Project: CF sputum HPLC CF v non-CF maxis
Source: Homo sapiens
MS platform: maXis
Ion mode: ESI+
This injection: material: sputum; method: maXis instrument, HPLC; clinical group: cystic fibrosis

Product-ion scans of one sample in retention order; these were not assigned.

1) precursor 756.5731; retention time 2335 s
| m/z | rel. int. |
|---|---|
| 698.4830 | 6 |
| 697.4796 | 8 |
| 574.4837 | 5 |
| 573.4853 | 9 |
| 392.2971 | 6 |
| 362.2805 | 10 |
| 361.2738 | 6 |
| 311.2538 | 5 |
| 184.0735 | 100 |
| 146.9813 | 26 |

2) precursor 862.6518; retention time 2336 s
| m/z | rel. int. |
|---|---|
| 844.6213 | 7 |
| 522.5139 | 10 |
| 521.5127 | 31 |
| 520.5092 | 100 |
| 503.5003 | 6 |
| 502.4984 | 14 |
| 490.4999 | 4 |
| 282.2786 | 7 |
| 265.2724 | 10 |
| 264.2683 | 43 |

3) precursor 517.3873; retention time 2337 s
| m/z | rel. int. |
|---|---|
| 515.3307 | 50 |
| 473.2983 | 100 |
| 472.2846 | 38 |
| 471.2865 | 70 |
| 415.3489 | 29 |
| 399.2244 | 29 |
| 379.3191 | 28 |
| 176.9927 | 86 |
| 155.0674 | 27 |
| 120.9622 | 29 |

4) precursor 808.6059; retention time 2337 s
| m/z | rel. int. |
|---|---|
| 806.5554 | 8 |
| 750.5064 | 9 |
| 749.5084 | 21 |
| 627.5272 | 9 |
| 625.5171 | 13 |
| 361.2711 | 22 |
| 264.2682 | 16 |
| 226.9528 | 7 |
| 184.0733 | 100 |
| 146.9821 | 23 |

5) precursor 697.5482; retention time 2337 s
| m/z | rel. int. |
|---|---|
| 639.4545 | 50 |
| 638.4538 | 97 |
| 515.4669 | 16 |
| 514.4589 | 78 |
| 364.2634 | 16 |
| 337.2755 | 38 |
| 311.2934 | 35 |
| 226.9482 | 43 |
| 184.0726 | 100 |
| 146.9838 | 45 |

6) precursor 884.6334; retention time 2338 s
| m/z | rel. int. |
|---|---|
| 829.5196 | 72 |
| 757.5222 | 69 |
| 404.3213 | 69 |
| 378.1623 | 79 |
| 365.1391 | 72 |
| 351.9450 | 76 |
| 336.9286 | 66 |
| 267.1667 | 100 |
| 184.1321 | 72 |
| 184.0674 | 90 |

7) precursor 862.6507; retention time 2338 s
| m/z | rel. int. |
|---|---|
| 844.6114 | 6 |
| 522.5126 | 9 |
| 521.5120 | 31 |
| 520.5098 | 100 |
| 503.5021 | 6 |
| 502.4973 | 12 |
| 490.4956 | 5 |
| 282.2797 | 9 |
| 265.2711 | 11 |
| 264.2687 | 55 |

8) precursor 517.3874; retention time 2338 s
| m/z | rel. int. |
|---|---|
| 515.3337 | 27 |
| 515.3211 | 23 |
| 474.3026 | 24 |
| 472.2848 | 31 |
| 471.2857 | 55 |
| 439.3069 | 24 |
| 215.0529 | 21 |
| 176.9920 | 100 |
| 174.9450 | 21 |
| 120.9662 | 20 |

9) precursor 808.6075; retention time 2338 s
| m/z | rel. int. |
|---|---|
| 806.5649 | 15 |
| 750.5150 | 17 |
| 749.5170 | 40 |
| 747.4766 | 15 |
| 625.5105 | 27 |
| 366.3054 | 16 |
| 361.2756 | 22 |
| 265.9624 | 14 |
| 184.0756 | 100 |
| 146.9813 | 40 |

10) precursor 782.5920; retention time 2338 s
| m/z | rel. int. |
|---|---|
| 724.4955 | 10 |
| 723.4936 | 19 |
| 599.4989 | 15 |
| 577.5214 | 7 |
| 389.3026 | 6 |
| 362.2777 | 6 |
| 361.2750 | 5 |
| 185.0761 | 7 |
| 184.0730 | 100 |
| 146.9797 | 30 |

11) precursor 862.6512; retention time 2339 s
| m/z | rel. int. |
|---|---|
| 845.6216 | 5 |
| 844.6249 | 6 |
| 522.5168 | 6 |
| 521.5118 | 42 |
| 520.5086 | 100 |
| 503.5001 | 7 |
| 502.4958 | 22 |
| 282.2797 | 5 |
| 265.2738 | 9 |
| 264.2682 | 52 |

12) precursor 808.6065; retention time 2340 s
| m/z | rel. int. |
|---|---|
| 749.5100 | 37 |
| 625.5200 | 22 |
| 622.4794 | 12 |
| 446.3543 | 14 |
| 362.2766 | 12 |
| 361.2732 | 32 |
| 265.2721 | 15 |
| 185.0805 | 17 |
| 184.0733 | 100 |
| 146.9820 | 37 |
